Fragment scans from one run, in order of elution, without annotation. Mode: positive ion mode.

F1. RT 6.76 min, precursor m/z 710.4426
710.441 100, 147.100 9, 707.450 9, 187.113 5, 191.124 4, 158.089 4, 205.153 4, 133.086 4, 177.110 3

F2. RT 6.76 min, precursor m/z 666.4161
666.413 100, 663.414 7, 147.103 5, 133.085 5, 664.417 5, 103.074 4, 178.112 4, 161.116 3, 235.152 3, 374.217 3, 177.114 3

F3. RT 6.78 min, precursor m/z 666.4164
666.414 100, 663.423 7, 133.086 6, 663.911 4, 158.094 4, 191.126 4, 177.110 3, 202.114 3, 187.117 3, 109.074 3, 129.090 3, 607.387 3, 131.065 2

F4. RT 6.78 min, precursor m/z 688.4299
688.428 100, 133.085 5, 101.059 4, 191.126 4, 147.102 4, 685.425 4, 417.242 4, 131.070 4

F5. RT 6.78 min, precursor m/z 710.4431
710.440 100, 133.084 12, 147.099 11, 177.110 5, 191.133 5

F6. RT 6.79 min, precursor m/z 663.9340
133.085 100, 662.413 56, 158.091 49, 177.110 38, 147.099 36, 213.109 35, 191.131 34, 165.099 30, 180.101 24

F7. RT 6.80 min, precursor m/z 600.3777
600.376 100, 133.088 9, 147.099 7, 571.351 6, 177.114 5, 210.148 5, 597.875 4

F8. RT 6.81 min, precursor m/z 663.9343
133.085 100, 662.072 58, 147.101 53, 662.398 53, 177.112 36, 151.082 32, 607.404 28, 117.054 23, 180.109 20, 191.128 19, 158.091 19, 227.125 17

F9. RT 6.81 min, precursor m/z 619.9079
618.039 100, 618.367 99, 133.084 89, 191.129 76, 147.103 70, 148.107 69, 158.090 60, 177.110 56, 199.094 47, 165.099 44, 103.078 38, 271.153 35

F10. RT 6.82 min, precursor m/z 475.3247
475.323 100, 473.275 5, 133.085 5

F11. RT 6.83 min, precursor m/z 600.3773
600.375 100, 133.087 12, 598.688 8, 129.089 8, 177.113 7, 191.128 7, 103.038 6, 597.367 5, 249.169 5, 147.102 5, 598.443 4, 597.875 4, 199.096 4, 173.123 4, 405.221 3

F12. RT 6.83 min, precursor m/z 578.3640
578.363 100, 575.370 7, 575.850 5, 133.083 4, 103.074 4, 519.352 4, 147.101 4, 165.102 4, 576.373 4, 345.183 3, 177.109 3

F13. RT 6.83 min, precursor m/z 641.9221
180.105 100, 103.075 89, 133.085 76, 158.091 74, 147.101 74, 191.129 71, 177.111 67, 117.052 56, 622.373 52, 187.110 51, 359.197 47

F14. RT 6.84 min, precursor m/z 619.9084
618.039 100, 133.087 60, 618.368 56, 177.112 48, 147.101 43, 205.142 34, 563.385 26, 224.131 26, 191.136 25, 144.078 22, 617.025 21, 389.228 20, 169.080 19, 180.103 18

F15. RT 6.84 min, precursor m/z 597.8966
133.084 100, 147.101 63, 191.130 54, 177.112 37, 180.102 34, 491.283 34, 205.149 28

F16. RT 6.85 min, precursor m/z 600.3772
600.377 100, 147.101 11, 103.074 6, 89.057 6, 205.141 6, 133.084 6, 217.115 6, 129.094 5, 165.099 5, 597.354 4, 151.085 4, 158.093 4, 191.129 4

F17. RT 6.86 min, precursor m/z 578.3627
578.362 100, 133.084 9, 147.099 8, 177.110 5, 576.360 5, 575.860 5, 575.379 5, 575.344 4, 151.082 4, 103.043 4

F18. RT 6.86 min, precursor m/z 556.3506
556.350 100, 147.102 8, 158.091 7, 133.086 6, 177.115 5, 537.990 5, 161.118 4, 205.144 4, 103.073 4

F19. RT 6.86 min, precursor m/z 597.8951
133.086 100, 177.110 64, 147.102 53, 191.125 49, 213.108 48, 161.117 42, 117.051 40, 148.105 35, 431.269 31, 205.143 31

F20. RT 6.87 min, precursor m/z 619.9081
618.375 100, 618.041 94, 133.086 38, 103.038 34, 616.365 32, 117.055 29, 315.175 23, 249.170 20

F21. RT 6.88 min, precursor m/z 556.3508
556.349 100, 133.086 17, 177.112 7, 147.099 5, 432.246 5, 191.125 5, 315.176 4, 117.089 4

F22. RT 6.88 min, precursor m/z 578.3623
578.362 100, 133.085 16, 191.124 5, 575.859 5, 147.101 5, 158.097 5, 297.673 5, 165.098 4, 177.112 4, 575.366 4, 291.109 4

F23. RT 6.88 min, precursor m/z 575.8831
574.013 100, 574.347 87, 133.084 58, 199.095 24, 158.092 23, 177.110 23, 173.103 20, 165.099 19, 147.100 18

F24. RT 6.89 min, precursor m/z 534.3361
534.335 100, 147.100 14, 133.084 10, 191.127 9, 531.341 8, 315.180 8, 475.327 7, 431.266 6, 505.295 5

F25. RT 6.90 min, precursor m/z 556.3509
556.350 100, 133.084 10, 177.112 10, 147.100 7, 191.130 6, 158.092 5, 213.196 5, 117.054 5, 533.324 5, 103.036 5, 553.855 4

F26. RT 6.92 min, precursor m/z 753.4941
753.494 100, 177.115 5, 147.099 5, 144.078 4

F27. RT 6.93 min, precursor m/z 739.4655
739.461 100, 147.101 15, 133.083 9, 737.481 7, 736.459 7, 158.091 6, 178.112 5

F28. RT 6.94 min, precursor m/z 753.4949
753.496 100, 133.085 7, 103.075 5, 717.443 4, 191.127 4

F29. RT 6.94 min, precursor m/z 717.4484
717.447 100, 714.531 10, 133.084 9, 715.406 8, 223.153 7, 147.106 7, 177.113 6, 165.100 5

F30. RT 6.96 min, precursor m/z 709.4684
709.470 100, 158.091 4, 133.087 4, 147.099 3, 177.110 3, 151.084 3, 103.074 3

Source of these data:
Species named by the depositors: Homo sapiens
Instrument: maXis
Health: no asthma
Material: child mattress dust
Project: Mattress Dust
Keywords: asthma
